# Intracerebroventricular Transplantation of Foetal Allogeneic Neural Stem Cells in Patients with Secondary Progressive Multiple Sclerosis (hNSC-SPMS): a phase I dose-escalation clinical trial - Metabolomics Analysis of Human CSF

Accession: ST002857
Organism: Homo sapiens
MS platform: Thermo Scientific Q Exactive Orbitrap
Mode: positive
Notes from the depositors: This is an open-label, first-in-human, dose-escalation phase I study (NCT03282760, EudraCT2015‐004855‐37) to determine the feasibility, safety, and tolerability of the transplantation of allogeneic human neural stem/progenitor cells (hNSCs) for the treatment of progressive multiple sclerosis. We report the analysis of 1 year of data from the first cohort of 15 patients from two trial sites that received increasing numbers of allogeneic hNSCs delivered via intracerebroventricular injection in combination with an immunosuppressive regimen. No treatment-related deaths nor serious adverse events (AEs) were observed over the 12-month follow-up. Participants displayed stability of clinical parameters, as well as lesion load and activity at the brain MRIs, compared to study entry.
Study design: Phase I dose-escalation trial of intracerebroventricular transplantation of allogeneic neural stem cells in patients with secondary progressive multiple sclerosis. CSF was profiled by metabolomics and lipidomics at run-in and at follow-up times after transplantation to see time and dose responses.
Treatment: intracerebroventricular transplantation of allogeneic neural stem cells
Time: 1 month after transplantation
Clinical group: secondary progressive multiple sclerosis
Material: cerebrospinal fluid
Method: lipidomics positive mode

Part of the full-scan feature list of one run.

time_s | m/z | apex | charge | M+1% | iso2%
11 | 164.9204 | 2.7e5 | - | - | -
12 | 390.7086 | 2.7e5 | - | - | -
12 | 239.1488 | 2.4e5 | - | - | -
12 | 330.7530 | 2.0e5 | - | - | -
13 | 231.1202 | 2.8e5 | - | - | -
13 | 356.7687 | 2.6e5 | - | - | -
13 | 318.8606 | 2.4e5 | - | - | -
13 | 443.8774 | 2.3e5 | - | - | -
13 | 320.8575 | 2.1e5 | - | - | -
13 | 380.8131 | 2.1e5 | - | - | -
13 | 460.8197 | 1.9e5 | - | - | -
13 | 506.8251 | 1.8e5 | - | - | -
13 | 344.9842 | 1.8e5 | - | - | -
13 | 410.7332 | 1.7e5 | - | - | -
13 | 528.7885 | 1.5e5 | - | - | -
13 | 259.1152 | 1.4e5 | - | - | -
14 | 444.7879 | 2.8e5 | - | - | -
14 | 352.7747 | 2.5e5 | - | - | -
14 | 414.7274 | 2.5e5 | - | - | -
14 | 502.7466 | 2.4e5 | - | - | -
14 | 584.7495 | 2.2e5 | - | - | -
14 | 294.8162 | 2.1e5 | - | - | -
14 | 472.6862 | 1.9e5 | - | - | -
14 | 500.7493 | 1.8e5 | - | - | -
14 | 478.7021 | 1.6e5 | - | - | -
14 | 240.8516 | 1.4e5 | - | - | -
14 | 438.7724 | 1.4e5 | - | - | -
15 | 450.6644 | 1.9e5 | - | - | -
15 | 212.8388 | 1.6e5 | - | - | -
15 | 472.8848 | 1.5e5 | - | - | -
17 | 436.8004 | 2.8e5 | - | - | -
17 | 628.6165 | 2.8e5 | - | - | -
17 | 632.6112 | 2.6e5 | - | - | -
17 | 712.6165 | 2.6e5 | - | - | -
17 | 674.7082 | 2.6e5 | - | - | -
17 | 504.6289 | 2.5e5 | - | - | -
17 | 308.8784 | 2.4e5 | - | - | -
17 | 564.7825 | 2.4e5 | - | - | -
17 | 310.8755 | 2.2e5 | - | - | -
17 | 250.9199 | 2.1e5 | - | - | -
17 | 688.5726 | 2.1e5 | - | - | -
17 | 646.7854 | 2.0e5 | - | - | -
17 | 876.6225 | 1.8e5 | - | - | -
17 | 172.1331 | 1.6e5 | - | - | -
17 | 450.8370 | 1.5e5 | - | - | -
17 | 474.8817 | 1.4e5 | - | - | -
18 | 622.7413 | 2.8e5 | - | - | -
18 | 866.7528 | 2.4e5 | - | - | -
18 | 890.7978 | 2.3e5 | - | - | -
18 | 276.9616 | 2.2e5 | - | - | -
18 | 922.7145 | 2.2e5 | - | - | -
18 | 496.9292 | 2.2e5 | - | - | -
18 | 518.8040 | 2.1e5 | - | - | -
18 | 434.8035 | 1.9e5 | - | - | -
18 | 886.8033 | 1.8e5 | - | - | -
18 | 149.0185 | 1.5e5 | - | - | -
18 | 862.7584 | 1.5e5 | - | - | -
18 | 247.1151 | 1.5e5 | - | - | -
18 | 393.2091 | 1.4e5 | - | - | -
19 | 934.8921 | 2.8e5 | - | - | -
19 | 210.0501 | 2.7e5 | - | - | -
19 | 262.8990 | 2.6e5 | - | - | -
19 | 524.7938 | 2.6e5 | - | - | -
19 | 832.8385 | 2.5e5 | - | - | -
19 | 154.0586 | 2.5e5 | - | - | -
19 | 910.8475 | 2.5e5 | - | - | -
19 | 970.8033 | 2.3e5 | - | - | -
19 | 438.9706 | 2.0e5 | - | - | -
19 | 542.8482 | 2.0e5 | - | - | -
19 | 994.8484 | 2.0e5 | - | - | -
19 | 312.9879 | 2.0e5 | - | - | -
19 | 540.8512 | 2.0e5 | - | - | -
19 | 402.8865 | 1.9e5 | - | - | -
19 | 482.9131 | 1.9e5 | - | - | -
19 | 748.7570 | 1.7e5 | - | - | -
19 | 277.1048 | 1.6e5 | - | - | -
19 | 622.8534 | 1.6e5 | - | - | -
19 | 413.0047 | 1.6e5 | - | - | -
19 | 586.7470 | 1.5e5 | - | - | -
20 | 400.8894 | 2.8e5 | - | - | -
20 | 936.8894 | 2.6e5 | - | - | -
20 | 564.8953 | 2.6e5 | - | - | -
20 | 389.0405 | 2.4e5 | - | - | -
20 | 426.9306 | 2.4e5 | - | - | -
20 | 627.0211 | 2.3e5 | - | - | -
20 | 554.9994 | 2.2e5 | - | - | -
20 | 646.8960 | 2.2e5 | - | - | -
20 | 606.7969 | 2.2e5 | - | - | -
20 | 520.9736 | 2.1e5 | - | - | -
20 | 634.9184 | 2.1e5 | - | - | -
20 | 577.0107 | 2.1e5 | - | - | -
20 | 195.0875 | 2.0e5 | - | - | -
20 | 688.7999 | 2.0e5 | - | - | -
20 | 342.9309 | 1.6e5 | - | - | -
20 | 484.8636 | 1.4e5 | - | - | -
20 | 165.0135 | 1.4e5 | - | - | -
20 | 624.8511 | 1.3e5 | - | - | -
22 | 670.9404 | 2.8e5 | - | - | -
22 | 231.6639 | 2.8e5 | - | - | -
22 | 368.9463 | 2.7e5 | - | - | -
22 | 508.9347 | 2.5e5 | - | - | -
22 | 384.8322 | 2.5e5 | - | - | -
22 | 254.9827 | 2.5e5 | - | - | -
22 | 309.2034 | 2.4e5 | - | - | -
22 | 386.8292 | 2.3e5 | - | - | -
22 | 530.8981 | 2.2e5 | - | - | -
22 | 616.9920 | 2.1e5 | - | - | -
22 | 395.0276 | 2.0e5 | - | - | -
22 | 228.0215 | 2.0e5 | - | - | -
22 | 805.0422 | 2.0e5 | - | - | -
22 | 184.9773 | 1.9e5 | - | - | -
22 | 948.9839 | 1.8e5 | - | - | -
22 | 270.9805 | 1.4e5 | - | - | -
22 | 413.2658 | 1.1e5 | - | - | -
23 | 191.0766 | 2.7e5 | - | - | -
23 | 554.9169 | 2.7e5 | - | - | -
23 | 500.9917 | 2.5e5 | - | - | -
23 | 554.9427 | 2.4e5 | - | - | -
23 | 726.9354 | 2.4e5 | - | - | -
23 | 578.9608 | 2.3e5 | - | - | -
23 | 222.1464 | 2.3e5 | - | - | -
23 | 664.9975 | 2.2e5 | - | - | -
23 | 390.9364 | 2.1e5 | - | - | -
23 | 286.8598 | 2.1e5 | - | - | -
23 | 487.1092 | 2.0e5 | - | - | -
23 | 441.2242 | 2.0e5 | - | - | -
23 | 418.9886 | 1.9e5 | - | - | -
23 | 808.9381 | 1.8e5 | - | - | -
23 | 582.9947 | 1.8e5 | - | - | -
23 | 381.1670 | 9.9e4 | - | - | -
24 | 287.0168 | 1.6e5 | - | - | -
24 | 341.0336 | 1.6e5 | - | - | -
24 | 399.1775 | 1.5e5 | - | - | -
24 | 236.9980 | 1.0e5 | - | - | -
25 | 501.0861 | 2.2e5 | - | - | -
25 | 334.2348 | 1.6e5 | - | - | -
25 | 286.9963 | 1.4e5 | - | - | -
25 | 423.2136 | 1.3e5 | - | - | -
25 | 649.1234 | 1.2e5 | 1 | 53 | -
25 | 352.9679 | 1.1e5 | - | - | -
25 | 415.0520 | 9.3e4 | - | - | -
25 | 197.1007 | 9.3e4 | - | - | -
25 | 397.1407 | 9.2e4 | - | - | -
25 | 279.0297 | 8.3e4 | - | - | -
25 | 204.9932 | 8.0e4 | - | - | -
25 | 503.0840 | 6.7e4 | - | - | -
27 | 175.1189 | 1.6e5 | - | - | -
27 | 483.2713 | 5.7e4 | - | - | -
27 | 345.9883 | 5.2e4 | - | - | -
28 | 228.1957 | 2.6e5 | - | - | -
28 | 575.1048 | 2.3e5 | 1 | 53 | 41
28 | 298.1778 | 1.3e5 | - | - | -
28 | 251.1805 | 5.7e4 | - | - | -
28 | 680.9792 | 4.8e4 | - | - | -
28 | 147.1127 | 4.3e4 | - | - | -
29 | 502.3159 | 2.6e5 | 1 | 29 | -
29 | 657.0180 | 1.6e5 | 1 | 34 | -
29 | 519.1960 | 1.5e5 | - | - | -
29 | 739.0201 | 1.2e5 | 1 | 33 | -
29 | 397.2007 | 1.1e5 | - | - | -
29 | 295.1173 | 1.0e5 | - | - | -
29 | 206.0273 | 9.9e4 | - | - | -
29 | 516.9738 | 9.0e4 | - | - | -
29 | 163.0752 | 8.8e4 | - | - | -
29 | 135.0803 | 7.6e4 | - | - | -
29 | 672.9953 | 7.4e4 | - | - | -
29 | 821.0232 | 7.2e4 | - | - | -
29 | 598.9769 | 7.0e4 | - | - | -
29 | 754.9979 | 6.1e4 | - | - | -
29 | 427.0678 | 5.5e4 | - | - | -
29 | 413.0897 | 5.3e4 | - | - | -
29 | 762.9822 | 5.3e4 | - | - | -
29 | 844.9854 | 4.4e4 | - | - | -
29 | 529.2910 | 4.3e4 | - | - | -
29 | 614.9535 | 3.8e4 | - | - | -
29 | 451.0019 | 3.4e4 | - | - | -
29 | 507.0943 | 3.4e4 | - | - | -
29 | 696.9567 | 3.3e4 | - | - | -
29 | 271.2263 | 3.3e4 | - | - | -
29 | 165.0007 | 3.2e4 | - | - | -
30 | 575.0156 | 2.4e5 | 1 | 25 | -
30 | 508.9900 | 2.1e5 | 1 | 18 | -
30 | 590.9928 | 1.3e5 | - | - | -
30 | 180.9783 | 7.1e4 | - | - | -
30 | 837.0008 | 3.6e4 | - | - | -
30 | 699.0068 | 2.7e4 | - | - | -
32 | 426.9871 | 2.1e5 | - | - | -
32 | 222.0050 | 9.0e4 | - | - | -
32 | 360.9582 | 5.1e4 | - | - | -
32 | 617.0046 | 4.5e4 | - | - | -
32 | 265.1774 | 2.2e4 | - | - | -
33 | 353.0696 | 1.4e5 | - | - | -
33 | 262.1775 | 8.8e4 | - | - | -
33 | 192.1381 | 6.2e4 | - | - | -
33 | 363.9548 | 5.6e4 | - | - | -
33 | 535.0016 | 5.2e4 | - | - | -
33 | 346.9787 | 2.3e4 | - | - | -
33 | 336.2506 | 2.0e4 | - | - | -
34 | 288.9919 | 1.3e5 | - | - | -
34 | 241.0359 | 6.2e4 | - | - | -
